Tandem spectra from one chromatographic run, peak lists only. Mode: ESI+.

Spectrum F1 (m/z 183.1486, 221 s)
over 30%:
156.1357 / 183.1465
10 to 30%:
119.0795 / 125.0590 / 131.9720 / 142.9969 / 147.0510 / 159.9649
up to 10%:
97.9695 / 133.9791 / 158.9656

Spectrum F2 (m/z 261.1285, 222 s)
over 30%:
261.1306
10 to 30%:
105.0315 / 195.0367 / 245.0625
up to 10%:
94.0618 / 173.1292 / 210.9217 / 259.1154

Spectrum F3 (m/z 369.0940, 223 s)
over 30%:
217.0465
10 to 30%:
218.0481
up to 10%:
77.0383 / 149.0581 / 219.0506 / 235.0649 / 313.1809 / 369.0913

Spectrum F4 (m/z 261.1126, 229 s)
over 30%:
85.0634 / 134.0067 / 150.1048 / 158.9721 / 177.9426 / 224.9752

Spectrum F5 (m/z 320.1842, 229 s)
over 30%:
320.1826
10 to 30%:
179.1401 / 287.9008
up to 10%:
123.0768 / 131.0801 / 188.9370 / 209.0608 / 216.8901 / 230.1580 / 246.0759 / 249.0859 / 299.0836 / 315.0919 / 318.2890

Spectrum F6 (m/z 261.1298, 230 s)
over 30%:
121.1011 / 138.9874 / 152.9027 / 188.1497 / 220.1349 / 235.0437 / 238.1251 / 257.0860 / 259.1227

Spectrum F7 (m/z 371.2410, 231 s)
over 30%:
371.2379
10 to 30%:
268.2623
up to 10%:
109.0784 / 119.0848 / 133.0995 / 148.1133 / 149.0580 / 171.0334 / 185.0513 / 214.2268 / 215.0574 / 221.1321 / 249.1696 / 272.8790 / 277.2182 / 309.2827 / 311.1849 / 313.2346 / 316.0863 / 322.8741 / 325.3456 / 333.2388 / 337.2711 / 369.1786 / 369.2656 / 369.3921

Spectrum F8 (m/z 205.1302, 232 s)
over 30%:
205.1268
10 to 30%:
117.9553 / 166.0648 / 178.1082 / 197.1310

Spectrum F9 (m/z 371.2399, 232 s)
over 30%:
371.2411
10 to 30%:
155.1091
up to 10%:
81.0676 / 87.0417 / 111.0344 / 112.0912 / 119.0847 / 123.1172 / 124.0780 / 149.0561 / 154.1281 / 159.0667 / 168.9979 / 183.0823 / 184.8892 / 219.0511 / 224.9969 / 249.1835 / 268.2710 / 301.2096 / 311.1651 / 333.2386 / 357.0641 / 369.2056 / 369.2652

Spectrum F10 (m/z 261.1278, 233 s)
over 30%:
261.1285
10 to 30%:
232.2176 / 233.9397
up to 10%:
112.9900 / 209.8917 / 249.9298

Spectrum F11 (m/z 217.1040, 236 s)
over 30%:
217.1054
10 to 30%:
175.0872
up to 10%:
97.1008 / 156.8920 / 174.9021 / 191.1353 / 211.0646

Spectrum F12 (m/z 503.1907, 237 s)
over 30%:
105.0333 / 149.0602
10 to 30%:
193.0833
up to 10%:
77.0393 / 90.9750 / 99.0415 / 106.0364 / 109.1018 / 161.1329 / 166.9879 / 183.0995 / 194.0860 / 217.1156 / 224.0641 / 227.1411 / 241.9916 / 258.9975 / 277.0033 / 278.0102 / 293.1137 / 295.0152 / 325.0260 / 337.1291 / 352.8754 / 399.0888 / 404.8064 / 447.3055 / 451.2022

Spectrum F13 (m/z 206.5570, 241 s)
over 30%:
105.0309 / 197.0146
10 to 30%:
149.9920 / 150.9866 / 160.9868 / 168.9962 / 170.9968 / 179.0037 / 195.0442 / 198.0135 / 205.0106
up to 10%:
150.0464

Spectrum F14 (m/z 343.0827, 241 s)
over 30%:
105.0334 / 149.0588
10 to 30%:
267.0150 / 283.0232 / 285.0254 / 287.0214
up to 10%:
77.0375 / 95.0498 / 106.0368 / 150.0565 / 150.9847 / 152.9845 / 153.9903 / 155.9859 / 164.9945 / 166.9917 / 168.9942 / 170.9965 / 172.9949 / 180.9938 / 182.9982 / 190.9840 / 214.9838 / 226.9808 / 232.9941 / 265.0036 / 268.0125 / 269.0133

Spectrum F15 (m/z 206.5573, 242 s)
over 30%:
105.0329 / 106.0365 / 179.0023 / 197.0099
10 to 30%:
95.0513 / 161.9905 / 163.0273 / 188.9990 / 195.0484
up to 10%:
160.9945 / 179.1274

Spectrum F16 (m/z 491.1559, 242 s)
over 30%:
334.0962
10 to 30%:
105.0331 / 149.0587 / 215.0201 / 489.3427
up to 10%:
150.0620 / 179.0005 / 197.0124 / 233.0344 / 267.0520 / 285.0628 / 335.0992 / 475.1015

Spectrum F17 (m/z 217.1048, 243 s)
over 30%:
217.1046
10 to 30%:
105.0331 / 179.0066 / 197.0190
up to 10%:
81.0696 / 106.0414 / 117.0018 / 141.0483 / 160.9888 / 188.9910 / 190.9772 / 191.0307 / 192.9071 / 196.0303 / 196.9919 / 203.0595 / 215.0190 / 215.1992

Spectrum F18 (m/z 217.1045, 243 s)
over 30%:
217.1056
10 to 30%:
105.0334 / 179.0038 / 215.0187
up to 10%:
162.9794 / 182.9120 / 185.9125 / 200.0425 / 210.9172 / 214.9919

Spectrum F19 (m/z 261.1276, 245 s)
over 30%:
261.1302
10 to 30%:
172.9554 / 207.0517
up to 10%:
158.0712 / 186.9332 / 189.0028 / 190.0522 / 197.9595 / 201.1143 / 231.8973 / 259.1109

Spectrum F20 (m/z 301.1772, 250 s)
over 30%:
297.0964 / 301.1731
up to 10%:
81.0685 / 89.0563 / 107.0621 / 157.0547 / 159.1114 / 193.9101 / 235.0698 / 235.1030 / 239.0889 / 255.1696 / 268.2941 / 293.1621

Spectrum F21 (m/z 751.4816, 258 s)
over 30%:
751.4788
10 to 30%:
749.4493
up to 10%:
93.0684 / 130.1076 / 133.0849 / 162.1225 / 165.0858 / 177.1089 / 209.0742 / 227.2045 / 228.2039 / 242.2819 / 282.9975 / 289.6810 / 301.0912 / 301.1597 / 301.9300 / 340.1482 / 343.7000 / 551.2972 / 569.0052 / 612.3014 / 623.0225 / 675.4548 / 689.4359 / 731.5090 / 742.6360 / 749.9540

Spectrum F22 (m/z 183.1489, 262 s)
over 30%:
156.1400
10 to 30%:
141.0851 / 183.1489
up to 10%:
102.9427 / 136.0697 / 141.9043 / 155.9702

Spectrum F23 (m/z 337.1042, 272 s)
over 30%:
335.2199 / 337.1036
10 to 30%:
185.1926
up to 10%:
94.9413 / 105.0723 / 111.0436 / 146.0715 / 164.1470 / 185.0063 / 265.1304 / 277.2183 / 293.1699 / 294.1371 / 320.2992 / 331.1132 / 334.2175 / 335.2687

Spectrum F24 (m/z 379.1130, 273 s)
over 30%:
163.0736 / 227.1992
10 to 30%:
228.2064 / 379.1151
up to 10%:
89.0568 / 100.1203 / 105.0328 / 106.0341 / 107.0658 / 193.0329 / 227.1525 / 248.0085 / 261.1005 / 293.1216 / 332.8223 / 373.2265

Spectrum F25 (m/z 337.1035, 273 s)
over 30%:
335.2176 / 337.1034
10 to 30%:
226.8759 / 240.1480 / 249.0731 / 251.1032 / 297.0125
up to 10%:
158.1081 / 171.1419 / 229.1946 / 239.1139 / 277.1799 / 299.1660 / 308.8196 / 309.9468 / 310.8470 / 319.1911 / 334.6694 / 335.1422

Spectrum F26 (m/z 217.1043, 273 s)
over 30%:
217.1037
up to 10%:
210.9195

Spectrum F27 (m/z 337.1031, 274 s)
over 30%:
335.2214 / 337.1034
10 to 30%:
299.1628
up to 10%:
101.0828 / 146.9745 / 263.0637 / 267.0336 / 268.8881 / 293.1143 / 295.1664 / 304.1168 / 320.7465 / 335.1380

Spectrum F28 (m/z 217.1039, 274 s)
over 30%:
217.1028
10 to 30%:
175.0316 / 203.1059
up to 10%:
156.8886

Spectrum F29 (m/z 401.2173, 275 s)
over 30%:
123.0079 / 159.0301 / 187.0232 / 215.0182 / 399.2680
10 to 30%:
113.0252 / 141.0192 / 169.0109 / 170.0167 / 243.0918 / 271.0804 / 399.3062
up to 10%:
97.0297 / 100.0112 / 105.0328 / 120.9837 / 122.9827 / 149.0612 / 151.0025 / 197.0115 / 198.0098 / 211.8999 / 217.1997 / 292.0672 / 299.1484 / 337.2109 / 353.2311 / 355.2900

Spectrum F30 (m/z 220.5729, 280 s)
over 30%:
105.0336
10 to 30%:
215.0181
up to 10%:
95.0484 / 103.9471 / 168.0076 / 173.9899 / 182.0032 / 188.1007 / 194.0226 / 197.0114 / 209.0613 / 212.9945

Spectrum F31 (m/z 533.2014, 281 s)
over 30%:
362.1271 / 531.3861
10 to 30%:
105.0333
up to 10%:
160.9911 / 163.0744 / 178.9992 / 197.0120 / 215.0208 / 216.0209 / 301.1086 / 363.1258 / 503.1357 / 521.1472

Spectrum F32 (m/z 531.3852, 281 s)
over 30%:
362.1265 / 531.3865
10 to 30%:
105.0328 / 163.0734 / 215.0210
up to 10%:
106.0366 / 160.9870 / 178.9991 / 197.0126 / 198.0202 / 221.1342 / 255.2283 / 261.0848 / 292.1395 / 295.0846 / 301.1100 / 310.1100 / 319.0553 / 363.1284 / 381.1048 / 399.1132 / 413.9428 / 487.3336 / 503.1382 / 504.1295 / 517.6148 / 521.1495 / 522.1495

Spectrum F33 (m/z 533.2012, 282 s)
over 30%:
362.1281 / 531.3876
up to 10%:
81.0702 / 105.0329 / 106.0376 / 163.0753 / 197.0092 / 215.0227 / 301.1117 / 319.0479 / 363.1333 / 503.1525

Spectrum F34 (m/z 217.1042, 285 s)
over 30%:
217.1016
10 to 30%:
176.0496 / 178.9927 / 179.0198
up to 10%:
133.9275

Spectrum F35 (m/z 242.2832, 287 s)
over 30%:
242.2835
up to 10%:
142.9784 / 215.0174

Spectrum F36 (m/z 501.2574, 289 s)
over 30%:
501.2553
up to 10%:
99.9845 / 112.0899 / 113.0578 / 147.0387 / 158.9820 / 165.0861 / 185.1867 / 187.1317 / 257.0732 / 273.1514 / 288.0759 / 302.0292 / 302.1457 / 315.0642 / 319.2117 / 341.2066 / 353.2722 / 371.1284 / 405.2964 / 430.8662 / 443.3377 / 451.2775 / 497.2849 / 498.2785 / 498.3214 / 498.8645 / 499.3208

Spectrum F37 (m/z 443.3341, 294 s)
over 30%:
443.3344
up to 10%:
179.0667 / 197.0838 / 226.1440 / 259.0296 / 315.0932 / 333.1082 / 345.1831 / 371.1593 / 389.1686

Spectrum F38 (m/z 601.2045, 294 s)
over 30%:
601.2047
10 to 30%:
233.0776
up to 10%:
97.1026 / 105.0356 / 117.0964 / 149.0619 / 171.0428 / 234.0792 / 261.1121 / 381.0945 / 382.1021 / 437.1253 / 479.1686 / 480.1835 / 599.3232 / 599.3667

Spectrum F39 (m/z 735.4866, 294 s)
over 30%:
735.4877
up to 10%:
89.0600 / 109.1018 / 121.0805 / 154.9921 / 169.0869 / 180.0686 / 215.0169 / 215.0790 / 227.1275 / 260.0358 / 261.1531 / 263.2376 / 265.1403 / 296.1923 / 315.0947 / 429.2155 / 437.1662 / 445.2335 / 463.2541 / 490.9684 / 507.2752 / 508.2837 / 731.4620 / 732.5049 / 733.0410 / 733.2693 / 733.4543

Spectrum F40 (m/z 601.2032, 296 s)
over 30%:
601.2042
10 to 30%:
233.0774
up to 10%:
100.0509 / 155.0582 / 172.0460 / 182.1200 / 186.8556 / 189.1104 / 197.0213 / 210.2056 / 234.0797 / 261.1092 / 326.7584 / 364.9746 / 367.0796 / 371.8218 / 381.0197 / 381.0951 / 382.0981 / 386.1627 / 421.1288 / 422.1330 / 479.1664 / 480.1666 / 554.7688 / 576.8246 / 588.8317 / 592.1644

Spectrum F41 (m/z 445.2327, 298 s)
over 30%:
443.3318 / 445.2349
up to 10%:
81.0688 / 99.1168 / 115.0561 / 133.1000 / 155.0745 / 163.0757 / 171.1184 / 180.0995 / 201.1233 / 213.1626 / 225.1656 / 247.2441 / 249.1788 / 279.1932 / 314.9786 / 331.2419 / 341.3035 / 371.1769 / 381.3529 / 385.3426 / 396.1180 / 409.3470 / 425.2889 / 425.3277 / 427.3749 / 428.3716

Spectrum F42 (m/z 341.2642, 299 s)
over 30%:
341.2666
10 to 30%:
163.0747
up to 10%:
81.0697 / 112.0685 / 176.0811 / 199.1208 / 213.2087 / 306.2902 / 334.1639 / 339.1428 / 339.2123 / 339.2493 / 339.3004 / 339.3303

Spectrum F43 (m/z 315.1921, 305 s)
over 30%:
315.1947
10 to 30%:
105.0374
up to 10%:
86.0955 / 125.0576 / 149.0586 / 154.9408 / 207.8993 / 289.1386 / 296.2948 / 298.0890 / 313.2641

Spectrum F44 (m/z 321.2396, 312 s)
over 30%:
321.2367
10 to 30%:
139.0867 / 145.0809 / 173.0744
up to 10%:
89.0205 / 316.0306 / 319.1723

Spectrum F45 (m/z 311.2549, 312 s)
over 30%:
311.2553
10 to 30%:
183.1684
up to 10%:
181.0898 / 183.0920 / 197.1553 / 219.1110 / 267.1270 / 281.1740 / 309.1272 / 309.1895

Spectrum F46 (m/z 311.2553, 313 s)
over 30%:
311.2537
up to 10%:
197.1535 / 221.1897 / 229.1440 / 275.2383 / 288.9589 / 309.1610

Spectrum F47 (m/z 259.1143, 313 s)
over 30%:
259.1143
10 to 30%:
257.2188
up to 10%:
216.9275 / 237.8773

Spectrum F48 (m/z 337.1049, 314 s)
over 30%:
337.1040
10 to 30%:
155.1028 / 225.0585 / 257.1678 / 270.8984 / 293.1222 / 294.9048 / 296.1493 / 335.2109
up to 10%:
196.0907 / 211.0798 / 245.1117 / 300.1168 / 335.3415

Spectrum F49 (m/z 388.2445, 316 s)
over 30%:
388.2436
10 to 30%:
121.1046
up to 10%:
108.0915 / 119.0872 / 125.0592 / 167.1080 / 195.0996 / 207.2158 / 212.1473 / 277.9489 / 283.2613 / 329.2500 / 330.9669 / 352.7208 / 377.2479 / 386.3877

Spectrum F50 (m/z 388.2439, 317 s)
over 30%:
388.2446
10 to 30%:
161.0926 / 194.1121 / 368.3756
up to 10%:
81.0703 / 91.0524 / 107.0884 / 122.1035 / 133.0893 / 140.9828 / 158.9975 / 255.2356 / 267.2389 / 276.0958 / 284.1575 / 295.1586 / 386.3387 / 386.3998

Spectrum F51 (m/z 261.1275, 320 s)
over 30%:
261.1308
10 to 30%:
236.8848 / 254.9593
up to 10%:
215.8914

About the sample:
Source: Homo sapiens
Acquired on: maXis
Preparation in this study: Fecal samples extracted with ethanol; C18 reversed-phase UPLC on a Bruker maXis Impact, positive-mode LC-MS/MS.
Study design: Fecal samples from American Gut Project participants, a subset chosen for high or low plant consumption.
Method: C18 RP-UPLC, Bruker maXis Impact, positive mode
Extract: ethanol
Material: feces
Dataset: AGP high/low plant consumption subset
